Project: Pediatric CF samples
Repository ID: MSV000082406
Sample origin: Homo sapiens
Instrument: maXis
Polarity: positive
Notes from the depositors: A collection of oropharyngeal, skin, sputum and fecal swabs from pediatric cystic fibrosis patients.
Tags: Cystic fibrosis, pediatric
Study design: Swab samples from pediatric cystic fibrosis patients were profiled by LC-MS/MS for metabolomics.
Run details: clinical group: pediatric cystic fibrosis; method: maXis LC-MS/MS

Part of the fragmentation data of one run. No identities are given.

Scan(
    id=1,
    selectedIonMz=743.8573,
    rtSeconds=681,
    peaks=[(233.1755, 999), (175.1308, 987), (679.4617, 870), (741.5640, 749), (117.0903, 696), (309.2789, 655), (447.2861, 626), (621.4178, 586), (505.3324, 573), (186.1320, 542), (622.4213, 425), (215.1440, 416), (563.3743, 409), (99.0794, 365), (362.2634, 360), (310.2732, 357), (390.2594, 350), (407.3107, 349), (438.2927, 347), (115.0754, 346), (244.1605, 344), (680.4540, 342), (740.6169, 306), (467.3052, 303), (737.5183, 299), (380.2455, 291), (554.8677, 279), (273.1754, 270)]
)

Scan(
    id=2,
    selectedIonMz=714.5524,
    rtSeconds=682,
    peaks=[(714.5510, 999), (711.5175, 205), (712.5242, 161), (323.2567, 159), (307.2618, 142), (325.2706, 116), (283.2565, 101), (503.3529, 85), (388.2314, 83), (710.6025, 82), (401.2285, 80), (264.2699, 79), (455.3369, 69), (233.1166, 68), (429.2646, 67), (133.0838, 67), (105.0386, 62), (646.5355, 61), (227.1969, 59), (207.0976, 58), (294.2948, 57), (539.2993, 57), (429.3003, 54), (443.3448, 53), (485.3691, 53), (377.3342, 53), (127.1408, 52), (397.3677, 52)]
)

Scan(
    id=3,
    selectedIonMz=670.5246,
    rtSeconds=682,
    peaks=[(670.5215, 999), (387.2507, 631), (323.2587, 237), (667.4857, 215), (383.2149, 206), (365.1351, 180), (668.4975, 176), (385.2354, 173), (388.2555, 147), (161.1308, 86), (325.2044, 81), (137.1336, 68), (366.1386, 65), (177.0861, 63), (245.1083, 60), (249.1083, 60), (628.5060, 57), (307.2590, 56), (309.2731, 55), (426.3737, 55), (667.5633, 55), (388.2250, 54), (585.4435, 53), (179.1745, 52), (301.1799, 52), (218.1228, 50), (359.1886, 50), (599.4534, 49)]
)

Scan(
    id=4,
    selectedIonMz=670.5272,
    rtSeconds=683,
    peaks=[(670.5299, 999), (387.2470, 299), (385.2327, 218), (323.2564, 207), (667.4944, 179), (365.1331, 157), (388.2519, 149), (668.4790, 133), (667.5703, 109), (383.2274, 99), (413.2981, 92), (386.2375, 91), (668.5672, 86), (384.2211, 75), (403.2516, 67), (99.0449, 57), (359.2104, 54), (111.0751, 51), (585.4833, 51), (389.2334, 50), (366.1375, 48), (331.2320, 47), (337.0973, 47), (228.2038, 47), (580.0439, 46), (411.2418, 43), (563.3747, 41), (229.1992, 39)]
)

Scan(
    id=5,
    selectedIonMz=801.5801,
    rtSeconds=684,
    peaks=[(175.1327, 999), (157.1220, 910), (799.6078, 648), (799.5687, 589), (797.6385, 502), (525.3586, 404), (443.3428, 395), (563.3724, 382), (798.5603, 377), (117.0900, 356), (215.1492, 356), (467.3205, 349), (798.6172, 342), (261.2185, 338), (133.0874, 329), (797.5905, 310), (769.6035, 299), (87.0450, 292), (679.4725, 292), (247.8292, 290), (365.1383, 279), (291.2140, 277), (677.4387, 275), (159.1438, 273), (751.6125, 266), (201.1632, 264), (489.3541, 264), (496.8292, 264)]
)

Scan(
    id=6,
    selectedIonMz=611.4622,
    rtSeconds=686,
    peaks=[(611.4577, 999), (327.1929, 656), (457.3639, 325), (329.2085, 323), (609.5125, 315), (327.2240, 254), (135.1171, 228), (151.1124, 218), (239.1390, 194), (328.1988, 192), (301.1787, 127), (330.2105, 124), (337.0990, 108), (159.1131, 97), (609.3493, 94), (109.1030, 88), (311.2312, 86), (327.1501, 84), (399.2310, 81), (133.0984, 80), (261.8356, 80), (111.0843, 76), (124.0888, 75), (608.5226, 74), (99.0458, 73), (193.1203, 73), (499.3934, 73), (165.0886, 70)]
)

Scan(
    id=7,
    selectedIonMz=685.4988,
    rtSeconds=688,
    peaks=[(401.2270, 999), (685.4998, 512), (402.2331, 170), (683.5641, 145), (682.5588, 138), (681.5604, 65), (683.4717, 51), (267.1530, 42), (403.2390, 42), (617.4403, 37), (151.1121, 36), (124.0839, 35), (385.2339, 35), (161.1303, 29), (361.2023, 28), (327.1849, 28), (235.1314, 26), (219.9641, 26), (189.1686, 24), (221.1486, 24), (107.0478, 24), (315.2802, 24), (449.3712, 24), (174.1388, 23), (273.1666, 23), (282.2749, 23), (382.3739, 23), (682.5097, 23)]
)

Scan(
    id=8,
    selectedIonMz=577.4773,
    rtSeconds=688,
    peaks=[(227.1992, 999), (575.4650, 596), (577.4745, 565), (228.2022, 208), (365.1416, 148), (337.1054, 121), (151.1133, 109), (183.0978, 93), (319.2233, 81), (261.1823, 76), (575.3688, 71), (321.2383, 69), (145.1010, 61), (283.1781, 61), (575.4177, 60), (165.0914, 58), (184.1073, 57), (263.1739, 52), (319.2550, 51), (327.3026, 51), (329.1831, 51), (197.0777, 50), (189.1618, 49), (129.0488, 48), (99.0429, 47), (101.0624, 44), (420.3600, 44), (133.1019, 43)]
)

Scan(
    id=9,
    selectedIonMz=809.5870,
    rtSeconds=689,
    peaks=[(809.5823, 999), (365.1377, 437), (807.5856, 314), (227.2027, 291), (227.1759, 151), (151.1074, 143), (283.2525, 139), (337.1059, 139), (243.2142, 138), (806.6047, 134), (131.0896, 131), (190.1686, 131), (327.2832, 125), (651.5046, 125), (367.2190, 124), (397.2732, 124), (401.2190, 119), (505.3155, 119), (197.2255, 113), (806.5531, 113), (517.3892, 112), (178.1289, 111), (739.4993, 109), (805.6659, 108), (286.2622, 106), (279.2333, 100), (235.1346, 98), (396.3769, 98)]
)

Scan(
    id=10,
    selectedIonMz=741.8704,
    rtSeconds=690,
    peaks=[(175.1322, 999), (233.1722, 774), (117.0912, 463), (505.3307, 439), (157.1213, 372), (679.4572, 371), (447.2907, 333), (563.3727, 333), (621.4160, 332), (389.2524, 310), (737.5019, 265), (467.3015, 244), (739.5541, 235), (313.2016, 222), (467.8036, 212), (496.3286, 208), (291.2163, 205), (244.1629, 191), (738.5836, 188), (176.1346, 159), (215.1454, 158), (739.4925, 146), (409.7706, 143), (616.4594, 142), (425.3116, 140), (398.2713, 138), (309.2730, 137), (302.2065, 135)]
)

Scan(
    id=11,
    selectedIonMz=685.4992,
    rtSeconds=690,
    peaks=[(401.2275, 999), (685.5013, 769), (682.5652, 353), (402.2276, 187), (683.4762, 158), (683.5464, 147), (403.2480, 85), (399.2200, 63), (681.5586, 59), (85.0303, 43), (207.1390, 36), (365.1368, 35), (261.1068, 34), (132.0994, 33), (97.1019, 32), (91.0558, 32), (443.3450, 31), (343.2287, 30), (682.4610, 29), (139.1126, 29), (472.3959, 28), (164.1048, 27), (218.1579, 27), (151.1153, 27), (219.1347, 26), (271.1329, 26), (233.1848, 26), (480.9983, 26)]
)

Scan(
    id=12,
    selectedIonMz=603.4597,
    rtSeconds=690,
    peaks=[(319.1852, 999), (601.4753, 297), (603.4579, 282), (320.1935, 160), (317.1743, 87), (291.1515, 76), (203.1393, 58), (318.1735, 47), (107.0843, 40), (366.1333, 40), (546.4057, 38), (302.1831, 37), (183.1008, 37), (366.1667, 35), (263.2055, 35), (347.2211, 34), (231.1339, 33), (109.1017, 32), (211.1253, 31), (322.2078, 31), (381.3497, 31), (268.0830, 31), (369.3545, 30), (173.1360, 30), (600.4643, 29), (145.0997, 27), (321.2353, 27), (118.0736, 26)]
)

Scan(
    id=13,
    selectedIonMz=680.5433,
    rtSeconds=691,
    peaks=[(365.1338, 999), (337.1033, 376), (366.1385, 205), (338.1077, 113), (297.1693, 90), (283.2600, 75), (361.2376, 48), (379.2438, 43), (223.1338, 43), (284.2700, 43), (279.1590, 34), (133.1016, 34), (680.5508, 33), (399.2095, 29), (153.0925, 29), (367.1371, 26), (678.5005, 25), (395.2521, 25), (362.2389, 25), (267.1578, 24), (195.1008, 23), (199.1452, 23), (141.0877, 23), (401.2290, 22), (249.1505, 22), (244.1370, 22), (227.2015, 21), (343.2227, 20)]
)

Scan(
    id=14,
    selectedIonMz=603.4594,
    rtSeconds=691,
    peaks=[(319.1862, 999), (603.4571, 290), (601.4824, 146), (320.1864, 131), (600.4832, 48), (365.1380, 44), (305.1733, 38), (345.2386, 36), (317.1646, 35), (334.2018, 34), (321.1970, 34), (275.1589, 32), (217.1153, 32), (173.1320, 27), (161.0994, 26), (155.1069, 26), (261.1112, 26), (253.2231, 25), (255.2243, 25), (291.1605, 25), (303.1848, 24), (149.0934, 24), (348.2378, 23), (237.1175, 23), (337.1133, 22), (133.0998, 22), (322.2442, 22), (254.2217, 21)]
)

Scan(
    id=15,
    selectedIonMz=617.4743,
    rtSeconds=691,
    peaks=[(227.1994, 999), (319.1849, 252), (307.1900, 151), (617.4766, 77), (228.2011, 61), (311.2894, 51), (333.2021, 47), (615.4809, 43), (309.2780, 39), (310.2775, 39), (320.1900, 34), (239.1516, 33), (471.3943, 33), (97.1015, 32), (615.4340, 31), (217.1154, 30), (317.1841, 29), (329.2085, 28), (183.1730, 27), (85.1032, 26), (472.3794, 26), (303.1536, 25), (505.3291, 25), (612.9049, 24), (255.2297, 24), (195.0976, 23), (337.0953, 23), (205.0842, 23)]
)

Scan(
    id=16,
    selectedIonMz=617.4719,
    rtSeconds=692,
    peaks=[(227.1991, 999), (319.1853, 292), (307.1888, 171), (228.2017, 95), (617.4660, 85), (615.4799, 64), (309.2741, 57), (217.1225, 47), (310.2758, 43), (133.0856, 42), (303.1529, 37), (320.1900, 36), (330.2177, 33), (259.1625, 32), (311.2913, 31), (614.4967, 29), (471.3754, 28), (235.1286, 26), (333.2031, 26), (305.1737, 25), (332.2192, 25), (239.1390, 23), (117.0900, 22), (615.5692, 22), (139.0717, 21), (80.0540, 20), (395.3636, 20), (329.2094, 20)]
)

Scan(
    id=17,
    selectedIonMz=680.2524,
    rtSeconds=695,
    peaks=[(365.1348, 999), (337.1026, 467), (366.1379, 219), (283.2616, 108), (338.1064, 101), (284.2674, 51), (361.2403, 31), (367.1408, 29), (677.5262, 22), (678.5389, 22), (109.1021, 20), (395.2531, 20), (395.2279, 16), (397.1930, 14), (677.4579, 14), (243.1363, 14), (229.1994, 13), (193.1199, 13), (95.0844, 12), (678.4083, 12), (677.5985, 12), (678.6090, 12), (676.5821, 11), (379.2424, 11), (335.1785, 11), (177.1325, 11), (325.1353, 11), (364.2483, 11)]
)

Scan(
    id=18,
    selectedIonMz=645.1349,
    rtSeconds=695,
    peaks=[(643.4886, 999), (175.1319, 507), (505.3319, 495), (233.1745, 439), (291.2161, 381), (117.0899, 356), (642.4805, 300), (359.2156, 222), (409.2690, 199), (337.1049, 196), (283.2609, 195), (447.2859, 179), (642.5214, 173), (331.2108, 169), (641.4945, 165), (621.4244, 163), (195.1445, 157), (173.1193, 150), (231.1611, 136), (157.1231, 130), (503.3027, 124), (185.1181, 121), (429.2826, 120), (445.2866, 119), (176.1391, 118), (389.2556, 117), (563.3804, 117), (189.1693, 115)]
)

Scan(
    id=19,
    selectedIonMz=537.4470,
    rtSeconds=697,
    peaks=[(537.4437, 999), (262.2513, 180), (263.2535, 66), (343.2350, 57), (272.2756, 52), (90.0918, 50), (246.2251, 46), (161.0940, 43), (137.1001, 43), (223.9494, 42), (292.2090, 41), (269.1488, 41), (280.2612, 40), (94.0737, 38), (382.2152, 36), (264.2676, 35), (365.1420, 35), (476.3325, 34), (535.4444, 30)]
)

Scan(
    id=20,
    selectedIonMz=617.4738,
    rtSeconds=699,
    peaks=[(227.1990, 999), (309.2784, 276), (305.1684, 140), (617.4684, 136), (311.2959, 135), (319.1882, 112), (471.3766, 92), (133.0918, 63), (615.4704, 60), (217.1138, 60), (333.2036, 50), (317.1732, 48), (209.1162, 46), (331.2184, 41), (342.2143, 40), (433.3239, 39), (157.1001, 38), (211.0917, 38), (247.2025, 35), (413.3808, 34), (284.0556, 33), (119.0872, 32), (320.1814, 31), (379.2529, 30), (195.0938, 30), (283.2554, 30), (173.1090, 29), (557.4094, 29)]
)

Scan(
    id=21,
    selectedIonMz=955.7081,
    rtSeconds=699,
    peaks=[(955.7076, 999), (175.1317, 781), (186.1230, 548), (233.1744, 499), (273.1887, 480), (215.1440, 464), (117.0899, 452), (291.2141, 451), (331.2317, 445), (157.1230, 363), (159.1382, 344), (244.1656, 324), (505.3364, 277), (407.3085, 260), (795.5535, 243), (737.5023, 225), (389.2487, 214), (300.2317, 204), (349.2526, 201), (99.0816, 190), (302.2084, 185), (953.7273, 183), (299.7244, 173), (911.6321, 172), (418.2913, 169), (319.7453, 165), (953.6663, 160), (215.1759, 159)]
)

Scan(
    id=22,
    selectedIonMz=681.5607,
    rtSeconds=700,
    peaks=[(365.1343, 999), (337.1022, 502), (681.5624, 375), (366.1356, 236), (338.1065, 119), (679.5361, 69), (284.2644, 46), (367.1360, 37), (395.2520, 30), (397.2802, 26), (361.2395, 23), (368.1407, 23), (255.2287, 22), (283.2757, 20), (327.1903, 20), (245.1544, 18), (159.1168, 18), (149.1292, 17), (209.1136, 16), (227.1963, 16), (366.2366, 16), (185.0802, 15), (339.1035, 15), (401.2025, 15), (285.2636, 14), (267.1596, 14), (375.2869, 14), (297.1726, 14)]
)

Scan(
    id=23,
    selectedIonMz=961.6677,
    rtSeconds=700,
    peaks=[(958.6879, 999), (961.6640, 775), (959.1965, 686), (959.6735, 607), (958.1858, 591), (447.2929, 340), (215.1603, 293), (175.1318, 292), (117.0892, 285), (737.5079, 272), (621.4173, 267), (264.1805, 258), (159.1362, 256), (331.2246, 250), (389.2443, 230), (563.3782, 227), (157.1207, 214), (291.2196, 190), (273.1811, 188), (679.4562, 188), (950.1716, 177), (505.3555, 173), (360.2547, 171), (795.5403, 163), (87.0443, 155), (796.5317, 155), (233.1760, 143), (545.3446, 134)]
)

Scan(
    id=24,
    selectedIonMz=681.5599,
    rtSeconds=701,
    peaks=[(365.1351, 999), (681.5594, 607), (337.1027, 472), (366.1359, 266), (338.1057, 115), (679.5464, 108), (396.2623, 32), (297.2798, 31), (679.4698, 30), (427.2870, 30), (365.2173, 25), (395.2555, 24), (163.1111, 22), (401.2262, 22), (309.2856, 22), (367.1443, 21), (343.2215, 20), (678.4953, 20), (383.2192, 20), (401.2562, 20), (173.1371, 20), (283.2654, 20), (263.1588, 19), (361.2332, 19), (232.1415, 19), (297.1690, 18), (109.1009, 17), (243.1005, 17)]
)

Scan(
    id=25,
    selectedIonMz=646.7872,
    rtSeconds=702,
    peaks=[(117.0912, 999), (337.1049, 896), (447.2888, 837), (175.1326, 795), (389.2509, 760), (505.3362, 718), (621.4151, 666), (233.1726, 622), (563.3735, 597), (291.2173, 370), (157.1210, 347), (115.0744, 331), (390.2533, 303), (438.7862, 302), (186.1243, 263), (215.1449, 257), (273.1859, 249), (409.2636, 239), (643.4914, 211), (409.7664, 205), (622.4226, 202), (380.2442, 186), (438.2860, 179), (331.2159, 169), (467.8094, 168), (244.1650, 162), (561.3561, 145), (576.4942, 143)]
)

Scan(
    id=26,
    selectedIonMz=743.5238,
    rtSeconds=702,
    peaks=[(175.1321, 999), (117.0904, 845), (233.1744, 706), (505.3330, 658), (679.4583, 580), (563.3713, 572), (447.2909, 533), (186.1236, 475), (621.4191, 467), (741.5617, 440), (157.1243, 402), (467.3077, 398), (737.5009, 364), (115.0750, 353), (389.2547, 305), (525.8495, 291), (273.1926, 279), (407.2962, 255), (438.2873, 246), (331.2076, 244), (215.1580, 238), (448.3028, 212), (409.2618, 208), (101.0967, 172), (676.5883, 168), (456.3110, 168), (226.9503, 161), (525.3505, 161)]
)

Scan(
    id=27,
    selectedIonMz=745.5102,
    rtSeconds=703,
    peaks=[(745.5110, 999), (505.3347, 443), (743.5417, 430), (447.2921, 371), (186.1219, 341), (496.3342, 336), (621.4158, 320), (117.0904, 318), (157.1244, 318), (467.3096, 311), (438.2889, 299), (337.1038, 289), (175.1333, 287), (563.3909, 241), (737.5090, 240), (389.2505, 235), (228.8136, 221), (679.4607, 219), (273.1830, 217), (564.3920, 214), (554.8600, 194), (525.3445, 193), (233.1836, 192), (244.1639, 192), (291.2097, 182), (676.5844, 181), (409.7672, 181), (313.2000, 161)]
)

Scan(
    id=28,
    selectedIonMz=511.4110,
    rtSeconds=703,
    peaks=[(227.1405, 999), (511.4102, 571), (228.1435, 99), (422.4589, 97), (385.3071, 93), (109.1017, 79), (256.2687, 74), (509.4893, 67), (334.8839, 58), (372.1963, 58), (375.0152, 57), (177.0907, 56), (159.1145, 56), (184.2142, 56), (257.2351, 56), (509.4380, 55), (494.5146, 53), (444.9945, 52), (240.2661, 50), (241.2697, 45), (469.4023, 45), (211.2034, 44)]
)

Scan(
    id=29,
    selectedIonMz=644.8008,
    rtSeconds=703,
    peaks=[(233.1741, 999), (175.1328, 928), (389.2520, 869), (505.3312, 832), (447.2919, 817), (117.0920, 729), (563.3714, 676), (291.2161, 518), (621.4214, 471), (215.1428, 414), (186.1220, 381), (157.1251, 344), (438.2873, 299), (448.2917, 286), (467.3106, 274), (115.0734, 272), (244.1668, 271), (564.3776, 243), (525.3509, 221), (622.4220, 214), (380.2454, 199), (313.1950, 194), (409.2623, 192), (99.0810, 191), (349.2546, 178), (545.3705, 177), (251.1876, 176), (619.3981, 174)]
)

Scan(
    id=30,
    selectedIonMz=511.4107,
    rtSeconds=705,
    peaks=[(227.1399, 999), (511.4102, 351), (228.1419, 106), (283.2633, 43), (307.2699, 26), (494.4897, 25), (133.0904, 22), (240.2752, 21), (93.0797, 20), (271.2479, 18), (422.4726, 17), (177.0294, 16), (229.1524, 16), (161.1185, 16), (227.1829, 15), (188.1610, 15), (256.2566, 15), (121.1028, 15), (203.1017, 15), (265.9001, 15), (105.0720, 14), (212.2333, 14), (157.1009, 13), (100.1121, 13), (201.0762, 12), (241.9973, 12), (145.1005, 12), (508.3383, 12)]
)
